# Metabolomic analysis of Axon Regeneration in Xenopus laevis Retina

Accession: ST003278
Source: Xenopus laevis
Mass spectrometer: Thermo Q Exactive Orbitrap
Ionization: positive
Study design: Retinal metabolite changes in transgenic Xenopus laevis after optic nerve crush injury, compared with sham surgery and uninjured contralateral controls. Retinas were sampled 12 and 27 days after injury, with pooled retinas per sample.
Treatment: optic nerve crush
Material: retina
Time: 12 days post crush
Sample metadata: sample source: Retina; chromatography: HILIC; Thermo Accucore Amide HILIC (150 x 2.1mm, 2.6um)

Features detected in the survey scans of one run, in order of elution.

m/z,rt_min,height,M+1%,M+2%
261.1306,13.74,1.8e5,11,-
79.9904,13.74,1.8e5,-,-
342.3364,13.74,1.8e5,20,-
114.1280,13.74,1.8e5,-,-
268.2116,13.74,1.8e5,14,-
328.2326,13.74,1.6e5,-,-
127.1231,13.74,1.6e5,-,-
350.1665,13.74,1.6e5,20,12
145.9855,13.74,1.5e5,-,-
337.1460,13.74,1.5e5,17,-
346.3102,13.74,1.5e5,22,-
136.1121,13.74,1.4e5,-,-
387.0867,13.74,1.4e5,30,6
100.1125,13.74,1.4e5,-,-
183.1622,13.74,1.3e5,-,-
141.1386,13.74,1.3e5,-,-
118.0865,13.74,1.3e5,-,-
365.1569,13.74,1.2e5,15,-
597.3394,13.74,1.2e5,36,-
188.1645,13.74,1.2e5,-,-
312.2893,13.74,1.1e5,-,-
557.1789,13.74,1.1e5,39,-
202.1800,13.74,1.1e5,-,-
193.1813,13.74,1.1e5,-,-
226.9513,13.74,1.1e5,-,-
81.0454,13.74,1.1e5,-,-
270.2789,13.74,1.0e5,-,-
330.3152,13.74,1.0e5,-,-
553.3132,13.74,1.0e5,28,-
212.1491,13.74,1.0e5,-,-
495.0901,13.74,9.9e4,37,-
602.2366,13.74,9.9e4,-,-
493.3130,13.74,9.8e4,35,-
409.1830,13.74,9.7e4,-,-
123.0793,13.74,9.5e4,-,-
173.0784,13.74,9.5e4,-,-
155.1542,13.74,9.5e4,-,-
97.0765,13.74,9.3e4,-,-
95.0609,13.74,9.2e4,-,-
479.0952,13.74,9.2e4,-,-
94.0656,13.74,9.0e4,-,-
641.3655,13.74,8.9e4,42,-
122.0966,13.74,8.9e4,-,-
372.2587,13.74,8.8e4,23,-
318.2919,13.74,8.7e4,-,-
391.1929,13.74,8.7e4,28,-
405.0529,13.74,8.7e4,24,37
630.2681,13.74,8.6e4,35,-
250.2011,13.74,8.6e4,-,-
174.1488,13.74,8.6e4,-,-
453.2092,13.74,8.5e4,-,-
685.3918,13.74,8.4e4,30,-
271.1514,13.74,8.4e4,-,-
340.3207,13.74,8.4e4,-,-
321.1307,13.74,8.2e4,-,-
322.1352,13.74,8.1e4,-,-
318.2789,13.74,7.9e4,-,-
302.2840,13.74,7.7e4,-,-
255.1565,13.74,7.6e4,-,-
560.4152,13.74,7.6e4,33,-
280.2997,13.74,7.5e4,-,-
301.0751,13.74,7.3e4,-,-
516.3890,13.74,7.2e4,39,-
108.0811,13.74,7.1e4,-,-
146.1173,13.83,8.5e5,8,4
324.1505,13.83,7.4e5,19,-
332.3305,13.83,5.9e5,25,4
132.1018,13.83,5.8e5,7,5
203.1752,13.83,5.5e5,11,-
113.1075,13.83,4.9e5,7,-
298.3099,13.83,4.5e5,19,-
155.1443,13.83,3.6e5,5,-
282.3150,13.83,3.3e5,18,7
296.2426,13.83,2.5e5,-,-
118.1228,13.83,2.4e5,-,-
300.3255,13.83,1.9e5,22,-
215.1251,13.83,1.8e5,9,-
150.1276,13.83,1.6e5,12,-
119.1180,13.83,1.5e5,-,-
360.3617,13.83,1.4e5,29,-
116.1071,13.83,1.4e5,-,-
205.1908,13.83,1.3e5,-,-
160.1330,13.83,1.3e5,-,-
251.1849,13.83,1.0e5,-,-
193.1333,13.83,1.0e5,-,-
173.0782,13.83,9.4e4,-,-
118.0863,13.83,9.1e4,-,-
387.0865,13.83,8.7e4,25,-
342.3360,13.83,8.6e4,27,-
136.1120,13.83,8.5e4,-,-
350.1661,13.83,7.3e4,21,-
263.0884,13.85,8.4e5,19,4
273.1667,13.85,7.9e5,13,-
353.1447,13.85,5.0e5,25,-
304.2993,13.85,3.7e5,24,-
277.1136,13.85,3.7e5,21,-
331.2084,13.85,3.0e5,16,-
256.2994,13.85,2.9e5,15,-
217.1044,13.85,2.7e5,8,-
313.1979,13.85,2.0e5,17,-
305.1565,13.85,2.0e5,14,-
167.1541,13.85,1.8e5,11,-
261.1304,13.85,1.7e5,-,-
349.1826,13.85,1.4e5,12,-
371.0916,13.85,1.2e5,24,9
337.1457,13.85,1.1e5,17,-
226.9511,13.85,9.5e4,-,-
296.2943,13.85,9.4e4,24,-
127.1230,13.85,9.1e4,-,-
493.3126,13.85,8.8e4,-,-
346.3098,13.85,7.6e4,28,-
597.3389,13.85,7.5e4,31,-
365.1566,13.85,7.3e4,-,-
641.3652,13.85,7.2e4,32,-
86.0968,13.86,7.0e5,-,-
105.0426,13.88,5.7e5,4,-
105.1106,13.92,5.5e5,-,-
113.1074,13.92,2.8e5,-,-
79.9902,13.92,9.6e4,-,-
83.0609,13.93,1.8e5,-,-
298.3099,14.02,6.5e5,19,-
304.2993,14.02,6.2e5,20,-
79.9902,14.02,5.9e5,-,-
282.3150,14.02,5.0e5,24,-
256.2993,14.02,4.3e5,17,-
203.1752,14.02,3.6e5,15,-
87.0921,14.02,3.0e5,-,-
217.1043,14.02,2.9e5,9,-
300.3255,14.02,2.4e5,26,-
155.1443,14.02,2.4e5,-,-
279.0835,14.02,2.4e5,17,-
115.1230,14.02,1.6e5,-,-
116.1071,14.02,1.5e5,-,-
296.2942,14.02,1.5e5,-,-
641.3649,14.02,1.4e5,-,-
160.1330,14.02,1.4e5,-,-
409.1826,14.02,1.2e5,-,-
365.1565,14.02,1.2e5,-,-
597.3388,14.02,1.2e5,37,-
346.3097,14.02,1.1e5,-,-
685.3912,14.02,1.1e5,48,-
553.3126,14.02,1.0e5,23,-
342.3360,14.02,1.0e5,-,-
119.1180,14.02,1.0e5,-,-
150.1276,14.02,9.3e4,15,-
121.0163,14.02,8.6e4,-,-
312.2891,14.02,8.2e4,-,-
342.1011,14.02,8.0e4,-,-
147.1207,14.02,7.9e4,-,-
511.0843,14.02,7.6e4,-,-
270.2786,14.02,7.6e4,-,-
136.1119,14.02,7.5e4,-,-
318.2784,14.02,7.4e4,-,-
330.3148,14.02,7.3e4,-,-
318.2916,14.02,7.1e4,-,-
95.0608,14.06,2.2e5,-,-
105.1043,14.06,1.1e5,-,-
103.0951,14.13,8.6e5,-,-
305.1566,14.13,7.4e5,-,-
261.1305,14.13,5.8e5,-,-
105.1043,14.13,4.4e5,-,-
641.3652,14.13,4.2e5,-,-
553.3130,14.13,4.0e5,23,-
101.1077,14.13,3.9e5,-,-
106.0460,14.13,3.8e5,-,-
537.3390,14.13,3.6e5,-,-
685.3917,14.13,3.5e5,33,-
81.9884,14.13,2.6e5,-,-
625.3912,14.13,2.4e5,-,-
121.0164,14.13,2.1e5,-,-
497.2351,14.13,1.9e5,-,-
329.1930,14.13,1.8e5,-,-
669.4172,14.13,1.6e5,-,-
598.3426,14.13,1.6e5,-,-
449.2866,14.13,1.5e5,-,-
233.2010,14.13,1.3e5,-,-
713.4436,14.13,1.2e5,-,-
259.1513,14.13,1.2e5,-,-
611.3549,14.13,1.2e5,-,-
582.3686,14.13,1.2e5,-,-
373.2191,14.13,8.8e4,-,-
176.1433,14.13,7.4e4,-,-
202.1800,14.14,2.3e5,-,-
106.0654,14.14,2.1e5,-,-
368.4245,14.14,1.5e5,-,-
309.2266,14.14,1.5e5,-,-
126.1278,14.14,1.2e5,-,-
239.1485,14.14,1.2e5,-,-
441.1762,14.14,1.2e5,-,-
158.9639,14.14,1.2e5,-,-
130.1227,14.14,1.1e5,-,-
184.1120,14.14,1.0e5,-,-
507.3287,14.14,9.6e4,-,-
183.1491,14.14,9.4e4,-,-
231.1201,14.14,8.8e4,-,-
585.2874,14.14,8.5e4,-,-
457.1320,14.14,7.4e4,-,-
329.1719,14.14,7.1e4,-,-
251.1850,14.16,7.4e5,16,-
212.1490,14.16,3.8e5,-,-
87.0922,14.16,3.8e5,-,-
250.2010,14.16,3.1e5,-,-
222.1697,14.16,2.4e5,-,-
254.1957,14.16,2.0e5,-,-
217.0774,14.16,1.9e5,-,-
294.2271,14.16,1.5e5,-,-
394.3520,14.16,9.7e4,-,-
167.1542,14.18,1.0e6,12,-
308.2426,14.18,1.0e6,15,-
532.3836,14.18,9.4e5,27,-
371.0918,14.18,9.0e5,25,-
95.0608,14.18,9.0e5,-,-
336.2738,14.18,8.6e5,-,-
664.4620,14.18,8.3e5,34,-
268.2114,14.18,8.3e5,-,-
193.1334,14.18,8.1e5,-,-
141.1385,14.18,7.9e5,-,-
160.1331,14.18,7.8e5,-,-
150.1276,14.18,7.7e5,-,-
344.2274,14.18,7.6e5,16,-
116.1072,14.18,7.4e5,-,-
313.1980,14.18,7.2e5,13,-
300.2012,14.18,7.2e5,13,-
388.2534,14.18,7.2e5,20,-
278.0668,14.18,7.1e5,34,-
153.1385,14.18,7.1e5,7,-
557.1786,14.18,6.8e5,35,-
389.1770,14.18,6.8e5,29,-
114.1279,14.18,6.6e5,-,-
328.2325,14.18,6.5e5,13,-
349.1827,14.18,6.2e5,14,-
708.4883,14.18,6.2e5,32,3
100.1125,14.18,6.1e5,-,-
488.3573,14.18,6.1e5,27,-
354.2844,14.18,6.1e5,16,-
127.1231,14.18,6.0e5,-,-
296.2944,14.18,5.9e5,-,-
387.0865,14.18,5.8e5,21,-
337.1459,14.18,5.8e5,25,-
432.2796,14.18,5.6e5,17,-
215.1252,14.18,5.3e5,-,-
81.0453,14.18,5.3e5,-,-
97.0765,14.18,5.1e5,-,-
342.3361,14.18,4.8e5,23,-
393.2088,14.18,4.7e5,13,-
597.3391,14.18,4.6e5,-,-
123.0792,14.18,4.6e5,-,-
346.3100,14.18,4.5e5,-,-
89.1159,14.18,4.4e5,-,-
602.2363,14.18,4.3e5,-,-
493.3129,14.18,4.0e5,32,-
476.3057,14.18,4.0e5,26,-
318.2918,14.18,4.0e5,-,-
205.1909,14.18,4.0e5,-,-
372.2586,14.18,3.9e5,21,-
277.0774,14.18,3.8e5,17,-
312.2892,14.18,3.6e5,-,-
365.1568,14.18,3.5e5,31,-
136.1120,14.18,3.5e5,-,-
752.5144,14.18,3.5e5,50,-
183.1621,14.18,3.5e5,-,-
94.0656,14.18,3.3e5,-,-
330.3150,14.18,3.3e5,-,-
270.2788,14.18,3.3e5,-,-
391.1927,14.18,3.3e5,-,-
257.3028,14.18,3.3e5,-,-
409.1829,14.18,3.3e5,-,-
479.0950,14.18,3.2e5,31,-
403.1927,14.18,3.2e5,33,-
155.1541,14.18,3.2e5,-,-
188.1644,14.18,3.1e5,-,-
437.2350,14.18,3.1e5,24,-
474.2912,14.18,3.0e5,-,-
318.2787,14.18,3.0e5,-,-
108.0811,14.18,3.0e5,-,-
348.3255,14.18,3.0e5,-,-
405.0527,14.18,2.9e5,14,43
195.1226,14.18,2.9e5,-,-
321.1306,14.18,2.9e5,-,-
472.3625,14.18,2.8e5,-,-
302.2839,14.18,2.8e5,-,-
581.3651,14.18,2.7e5,-,-
271.1512,14.18,2.7e5,-,-
174.1488,14.18,2.6e5,-,-
129.1387,14.18,2.6e5,-,-
453.2090,14.18,2.6e5,-,-
408.2444,14.18,2.5e5,-,-
516.3887,14.18,2.5e5,37,-
116.1436,14.18,2.5e5,-,-
520.3320,14.18,2.5e5,11,-
796.5406,14.18,2.5e5,-,-
729.4178,14.18,2.4e5,41,-
108.0578,14.18,2.4e5,-,-
416.2847,14.18,2.3e5,-,-
254.2839,14.18,2.2e5,-,-
560.4146,14.18,2.2e5,35,-
158.1538,14.18,2.2e5,-,-
174.1851,14.18,2.1e5,-,-
590.4252,14.18,2.1e5,27,-
255.1563,14.18,2.0e5,-,-
642.3687,14.18,2.0e5,-,-
122.0965,14.18,2.0e5,-,-
90.0918,14.18,2.0e5,-,-
366.2844,14.18,2.0e5,-,-
314.3048,14.18,1.9e5,-,-
417.2083,14.18,1.9e5,-,-
546.3990,14.18,1.8e5,37,-
338.1661,14.18,1.8e5,-,-
320.2944,14.18,1.8e5,-,-
173.0783,14.18,1.8e5,-,-
340.3205,14.18,1.8e5,-,-
634.4513,14.18,1.8e5,-,-
604.4408,14.18,1.7e5,22,-
375.1614,14.18,1.7e5,-,-
144.1382,14.18,1.7e5,-,-
341.2657,14.18,1.7e5,-,-
374.3411,14.18,1.6e5,-,-
389.2502,14.18,1.6e5,-,-
270.3150,14.18,1.6e5,-,-
75.0941,14.18,1.6e5,-,-
158.1175,14.18,1.6e5,-,-
496.0935,14.18,1.6e5,-,-
233.0783,14.18,1.6e5,-,-
366.1976,14.18,1.5e5,-,-
564.3581,14.18,1.5e5,14,-
120.0809,14.18,1.5e5,-,-
773.4439,14.18,1.5e5,-,-
460.3107,14.18,1.4e5,-,-
525.2874,14.18,1.4e5,-,-
186.1851,14.18,1.4e5,-,-
392.2131,14.18,1.4e5,-,-
172.1694,14.18,1.4e5,-,-
356.3153,14.18,1.4e5,-,-
242.2839,14.18,1.4e5,-,-
208.1330,14.18,1.3e5,-,-
428.3364,14.18,1.3e5,-,-
88.0762,14.18,1.3e5,-,-
351.1695,14.18,1.3e5,26,-
181.1697,14.18,1.3e5,-,-
186.1487,14.18,1.3e5,-,-
326.3775,14.18,1.3e5,-,-
315.1774,14.18,1.3e5,-,-
272.2943,14.18,1.3e5,-,-
169.1334,14.18,1.2e5,-,-
541.2615,14.18,1.2e5,-,-
614.4828,14.18,1.2e5,-,-
371.2398,14.18,1.2e5,-,-
502.3728,14.18,1.2e5,-,-
306.1600,14.18,1.1e5,-,-
380.3363,14.18,1.1e5,-,-
114.0664,14.18,1.1e5,-,-
468.3888,14.18,1.1e5,-,-
538.3422,14.18,1.1e5,-,-
320.2887,14.18,1.1e5,-,-
678.4776,14.18,1.1e5,-,-
512.4148,14.18,1.1e5,-,-
445.3346,14.18,1.1e5,-,-
452.3939,14.18,1.1e5,-,-
293.0449,14.18,1.1e5,-,-
312.3619,14.18,1.0e5,-,-
200.1643,14.18,1.0e5,-,-
99.0921,14.18,1.0e5,-,-
400.3050,14.18,9.6e4,-,-
388.3931,14.18,9.6e4,-,-
143.1178,14.18,9.3e4,-,-
556.4408,14.18,9.2e4,-,-
355.1240,14.18,9.2e4,-,-
179.1541,14.18,9.1e4,-,-
648.4671,14.18,9.0e4,-,-
526.4303,14.18,8.9e4,-,-
551.3546,14.18,8.7e4,-,-
185.1591,14.18,8.6e4,-,-
121.9745,14.18,8.6e4,-,-
626.3946,14.18,8.6e4,-,-
171.1490,14.18,8.6e4,-,-
405.2606,14.18,8.6e4,-,-
550.6275,14.18,8.3e4,-,-
161.1072,14.18,8.3e4,-,-
457.2764,14.18,8.3e4,-,-
840.5658,14.18,8.0e4,-,-
422.3833,14.18,7.8e4,-,-
608.3839,14.18,7.7e4,-,-
254.1594,14.18,7.5e4,-,-
571.1207,14.18,7.5e4,-,-
87.7081,14.18,7.3e4,-,-
197.1647,14.18,7.3e4,-,-
212.2006,14.18,7.2e4,-,-
106.0865,14.18,7.1e4,-,-
87.7063,14.21,9.4e4,-,-
139.1228,14.25,1.0e6,-,-
308.2425,14.25,1.0e6,-,-
331.2083,14.25,1.0e6,-,-
193.1333,14.25,1.0e6,13,-
336.2737,14.25,9.6e5,20,-
360.3617,14.25,9.5e5,29,-
251.1848,14.25,9.4e5,-,-
268.2113,14.25,8.8e5,14,-
217.1043,14.25,8.7e5,-,-
389.1769,14.25,8.4e5,26,-
350.1662,14.25,7.7e5,-,-
